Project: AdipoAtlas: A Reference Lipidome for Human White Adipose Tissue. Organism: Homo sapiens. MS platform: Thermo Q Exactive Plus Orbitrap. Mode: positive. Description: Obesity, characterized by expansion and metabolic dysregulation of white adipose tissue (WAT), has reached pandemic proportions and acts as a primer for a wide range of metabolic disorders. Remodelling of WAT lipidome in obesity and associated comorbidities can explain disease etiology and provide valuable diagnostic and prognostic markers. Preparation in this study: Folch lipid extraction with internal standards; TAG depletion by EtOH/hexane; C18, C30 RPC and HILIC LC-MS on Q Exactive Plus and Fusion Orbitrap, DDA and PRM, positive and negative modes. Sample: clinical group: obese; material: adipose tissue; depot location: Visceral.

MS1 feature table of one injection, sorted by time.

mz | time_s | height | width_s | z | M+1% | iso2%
226.951 | 789 | 2.6e6 | 27 | - | - | -
220.934 | 789 | 1.0e6 | 6 | - | - | -
489.334 | 790 | 7.9e5 | 13 | 1 | 32 | -
102.092 | 792 | 4.0e6 | 5 | - | - | -
125.986 | 792 | 9.6e5 | 2 | - | - | -
473.360 | 792 | 2.9e6 | 16 | 1 | 31 | 6
114.092 | 792 | 1.3e6 | 7 | - | - | -
352.357 | 793 | 5.8e5 | 10 | 1 | 26 | -
220.934 | 794 | 9.2e5 | 6 | - | - | -
159.011 | 795 | 1.3e6 | 8 | - | - | -
214.095 | 795 | 8.0e5 | 5 | - | - | -
383.331 | 795 | 6.3e5 | 16 | - | - | -
102.092 | 796 | 3.2e6 | 3 | - | - | -
149.023 | 797 | 1.7e6 | 7 | - | - | -
125.986 | 797 | 1.0e6 | 18 | - | - | -
103.956 | 797 | 1.4e6 | 11 | - | - | -
214.084 | 797 | 1.2e6 | 11 | - | - | -
682.465 | 798 | 2.3e6 | 11 | - | - | -
646.516 | 798 | 9.1e5 | 10 | - | - | -
627.502 | 798 | 8.1e5 | 10 | 1 | 26 | -
121.966 | 799 | 7.9e5 | 223 | - | - | -
105.954 | 799 | 6.5e5 | 109 | - | - | -
103.956 | 800 | 1.5e6 | 4 | - | - | -
626.499 | 800 | 2.3e6 | 9 | - | - | -
683.468 | 800 | 1.0e6 | 11 | - | - | -
165.091 | 801 | 7.5e5 | 2 | - | - | -
141.000 | 801 | 3.9e6 | 2 | - | - | -
223.096 | 801 | 9.4e5 | 20 | - | - | -
149.023 | 802 | 1.7e6 | 8 | - | - | -
214.084 | 802 | 1.3e6 | 17 | - | - | -
470.369 | 803 | 4.2e6 | 12 | 1 | 16 | -
485.339 | 803 | 1.1e6 | 12 | 1 | 36 | -
114.092 | 804 | 1.4e6 | 7 | - | - | -
214.085 | 805 | 1.1e6 | 16 | - | - | -
431.352 | 806 | 1.3e6 | 10 | 1 | 37 | 6
141.000 | 808 | 3.8e6 | 3 | - | - | -
102.092 | 811 | 4.6e6 | 21 | - | - | -
220.934 | 812 | 1.2e6 | 16 | - | - | -
114.092 | 812 | 1.3e6 | 5 | - | - | -
670.467 | 812 | 6.5e5 | 9 | 1 | 46 | -
447.383 | 814 | 2.1e6 | 20 | 1 | 28 | 6
511.424 | 814 | 7.2e5 | 9 | - | - | -
149.023 | 815 | 1.7e6 | 12 | - | - | -
141.000 | 815 | 3.7e6 | 7 | - | - | -
214.095 | 815 | 9.7e5 | 13 | 1 | 11 | -
489.441 | 816 | 1.3e6 | 10 | - | - | -
114.092 | 817 | 1.3e6 | 5 | - | - | -
223.096 | 817 | 8.4e5 | 5 | - | - | -
146.980 | 817 | 5.0e6 | 94 | - | - | -
102.092 | 818 | 3.3e6 | 5 | - | - | -
141.000 | 819 | 4.1e6 | 3 | - | - | -
419.319 | 819 | 1.7e6 | 9 | 1 | 24 | 5
125.986 | 819 | 9.6e5 | 4 | - | - | -
158.964 | 819 | 7.7e5 | 38 | - | - | -
441.301 | 819 | 7.2e5 | 10 | - | - | -
159.011 | 819 | 1.4e6 | 15 | - | - | -
214.084 | 820 | 1.2e6 | 18 | - | - | -
149.023 | 822 | 1.7e6 | 4 | - | - | -
114.092 | 822 | 1.3e6 | 7 | - | - | -
141.000 | 823 | 4.1e6 | 20 | - | - | -
223.096 | 823 | 9.2e5 | 11 | - | - | -
220.935 | 824 | 1.1e6 | 12 | - | - | -
103.956 | 825 | 1.3e6 | 15 | - | - | -
125.986 | 826 | 1.0e6 | 10 | - | - | -
102.092 | 827 | 4.2e6 | 4 | - | - | -
118.065 | 828 | 2.2e6 | 100 | - | - | -
214.095 | 828 | 1.2e6 | 7 | 1 | 11 | -
214.085 | 828 | 1.1e6 | 4 | - | - | -
158.964 | 828 | 7.3e5 | 17 | - | - | -
160.023 | 828 | 6.1e5 | 25 | - | - | -
479.371 | 829 | 1.6e6 | 10 | - | - | -
114.092 | 829 | 1.4e6 | 10 | - | - | -
159.011 | 830 | 1.3e6 | 4 | - | - | -
220.934 | 830 | 1.1e6 | 10 | - | - | -
223.096 | 831 | 8.6e5 | 4 | - | - | -
103.956 | 832 | 1.5e6 | 19 | - | - | -
214.085 | 833 | 1.3e6 | 7 | - | - | -
288.922 | 833 | 1.8e6 | 153 | - | - | -
100.076 | 834 | 6.1e6 | 2 | - | - | -
216.923 | 834 | 9.4e5 | 109 | - | - | -
159.011 | 835 | 1.4e6 | 3 | - | - | -
125.986 | 835 | 9.5e5 | 6 | - | - | -
356.909 | 836 | 6.5e5 | 110 | - | - | -
214.095 | 837 | 1.2e6 | 7 | - | - | -
226.951 | 837 | 2.9e6 | 40 | - | - | -
220.934 | 837 | 1.1e6 | 4 | - | - | -
114.092 | 839 | 1.2e6 | 10 | - | - | -
159.011 | 840 | 1.4e6 | 5 | - | - | -
125.986 | 840 | 1.0e6 | 10 | - | - | -
214.084 | 842 | 9.9e5 | 12 | - | - | -
141.000 | 842 | 3.7e6 | 4 | - | - | -
214.095 | 842 | 1.0e6 | 5 | 1 | 9 | 6
223.096 | 842 | 8.9e5 | 15 | - | - | -
158.964 | 843 | 7.9e5 | 53 | - | - | -
521.360 | 843 | 5.9e5 | 10 | 1 | 30 | -
505.386 | 843 | 2.0e6 | 11 | 1 | 32 | 6
159.011 | 843 | 1.5e6 | 5 | - | - | -
149.023 | 844 | 1.7e6 | 17 | - | - | -
395.331 | 844 | 6.7e5 | 11 | - | - | -
220.934 | 844 | 9.9e5 | 6 | - | - | -
214.095 | 846 | 8.9e5 | 5 | - | - | -
141.000 | 847 | 3.9e6 | 4 | - | - | -
226.951 | 847 | 2.8e6 | 10 | - | - | -
445.367 | 847 | 6.6e5 | 24 | 1 | 32 | -
214.084 | 847 | 1.4e6 | 16 | - | - | -
159.011 | 847 | 1.4e6 | 8 | - | - | -
388.355 | 847 | 1.1e6 | 9 | 1 | 24 | -
102.092 | 848 | 4.3e6 | 3 | - | - | -
419.352 | 848 | 9.5e5 | 7 | 1 | 35 | -
487.376 | 848 | 2.1e6 | 11 | - | - | -
149.023 | 848 | 1.8e6 | 5 | - | - | -
164.921 | 848 | 8.6e5 | 89 | - | - | -
141.000 | 849 | 3.7e6 | 4 | - | - | -
223.096 | 849 | 9.4e5 | 36 | - | - | -
488.379 | 850 | 6.2e5 | 11 | 1 | 17 | -
125.986 | 851 | 8.7e5 | 3 | - | - | -
236.071 | 852 | 7.3e5 | 13 | - | - | -
103.956 | 853 | 1.4e6 | 9 | - | - | -
159.011 | 854 | 1.5e6 | 7 | - | - | -
220.934 | 854 | 1.0e6 | 20 | - | - | -
226.951 | 855 | 2.9e6 | 11 | - | - | -
125.986 | 856 | 9.8e5 | 4 | - | - | -
214.095 | 856 | 1.1e6 | 9 | - | - | -
146.980 | 858 | 4.7e6 | 69 | - | - | -
102.092 | 858 | 3.1e6 | 10 | - | - | -
164.013 | 858 | 1.0e6 | 136 | - | - | -
531.402 | 858 | 8.9e5 | 24 | 1 | 35 | 9
149.023 | 858 | 1.8e6 | 10 | - | - | -
114.092 | 858 | 1.5e6 | 22 | - | - | -
125.986 | 859 | 9.8e5 | 31 | - | - | -
159.011 | 860 | 1.5e6 | 9 | - | - | -
447.383 | 862 | 6.6e5 | 12 | 1 | 37 | -
149.023 | 863 | 1.8e6 | 4 | - | - | -
159.030 | 863 | 8.2e5 | 4 | - | - | -
465.449 | 863 | 4.6e6 | 9 | 1 | 14 | 2
985.887 | 863 | 3.4e6 | 8 | 1 | 63 | 25
158.154 | 863 | 8.1e5 | 113 | - | - | -
226.951 | 864 | 2.3e6 | 3 | - | - | -
214.084 | 864 | 1.2e6 | 19 | - | - | -
520.413 | 866 | 3.6e6 | 13 | 1 | 33 | 7
754.538 | 866 | 5.7e5 | 23 | 1 | 57 | -
102.092 | 867 | 3.2e6 | 8 | - | - | -
804.553 | 867 | 6.1e5 | 29 | - | - | -
214.085 | 867 | 1.1e6 | 7 | - | - | -
159.030 | 868 | 8.0e5 | 4 | - | - | -
103.956 | 868 | 1.4e6 | 12 | - | - | -
226.951 | 870 | 2.5e6 | 21 | - | - | -
462.361 | 871 | 1.0e6 | 10 | 1 | 25 | -
141.000 | 872 | 3.7e6 | 6 | - | - | -
149.023 | 873 | 1.9e6 | 14 | - | - | -
214.095 | 873 | 1.1e6 | 16 | 1 | 10 | -
428.365 | 873 | 1.1e6 | 16 | - | - | -
102.092 | 874 | 2.8e6 | 4 | - | - | -
114.092 | 874 | 1.3e6 | 7 | - | - | -
530.454 | 874 | 8.6e5 | 9 | - | - | -
184.073 | 875 | 8.0e5 | 5 | - | - | -
102.092 | 876 | 3.3e6 | 10 | - | - | -
677.550 | 876 | 1.4e6 | 13 | - | - | -
159.011 | 877 | 1.5e6 | 12 | - | - | -
697.525 | 878 | 4.1e6 | 12 | 1 | 37 | 8
383.331 | 878 | 1.8e6 | 12 | 1 | 28 | 5
149.023 | 878 | 1.7e6 | 4 | - | - | -
765.512 | 878 | 1.0e6 | 12 | 1 | 44 | 12
184.073 | 878 | 9.7e5 | 4 | - | - | -
214.085 | 881 | 1.5e6 | 7 | - | - | -
114.092 | 882 | 1.4e6 | 7 | - | - | -
103.956 | 882 | 1.3e6 | 10 | - | - | -
214.095 | 883 | 1.1e6 | 8 | - | - | -
184.073 | 885 | 9.7e5 | 5 | - | - | -
149.023 | 885 | 1.8e6 | 4 | - | - | -
223.096 | 885 | 1.0e6 | 7 | - | - | -
678.506 | 887 | 1.1e6 | 17 | - | - | -
103.956 | 888 | 1.3e6 | 11 | - | - | -
214.084 | 888 | 1.0e6 | 17 | - | - | -
141.000 | 888 | 4.0e6 | 10 | - | - | -
102.092 | 888 | 3.5e6 | 4 | - | - | -
552.462 | 889 | 7.0e5 | 12 | - | - | -
791.528 | 890 | 1.2e6 | 10 | - | - | -
723.540 | 892 | 5.7e6 | 10 | 1 | 42 | 9
102.092 | 892 | 4.0e6 | 18 | - | - | -
409.310 | 892 | 4.0e6 | 11 | 1 | 27 | -
557.418 | 892 | 1.4e6 | 11 | 1 | 36 | 7
184.073 | 892 | 1.2e6 | 11 | 1 | 6 | -
214.095 | 894 | 1.0e6 | 5 | - | - | -
149.023 | 894 | 1.8e6 | 6 | - | - | -
214.085 | 894 | 1.6e6 | 6 | - | - | -
159.011 | 894 | 1.5e6 | 10 | - | - | -
114.092 | 894 | 1.3e6 | 10 | - | - | -
159.030 | 895 | 8.9e5 | 10 | - | - | -
141.000 | 897 | 4.2e6 | 4 | - | - | -
214.095 | 897 | 1.1e6 | 11 | 1 | 11 | -
105.954 | 897 | 6.3e5 | 90 | - | - | -
114.092 | 898 | 1.3e6 | 12 | - | - | -
214.085 | 900 | 1.3e6 | 18 | - | - | -
530.441 | 900 | 8.4e5 | 9 | 1 | 41 | -
704.522 | 900 | 4.4e6 | 17 | 1 | 38 | 9
522.428 | 900 | 3.8e6 | 13 | 1 | 31 | -
103.956 | 900 | 1.3e6 | 18 | - | - | -
184.073 | 900 | 7.9e5 | 4 | - | - | -
989.919 | 901 | 5.3e6 | 7 | 1 | 67 | 22
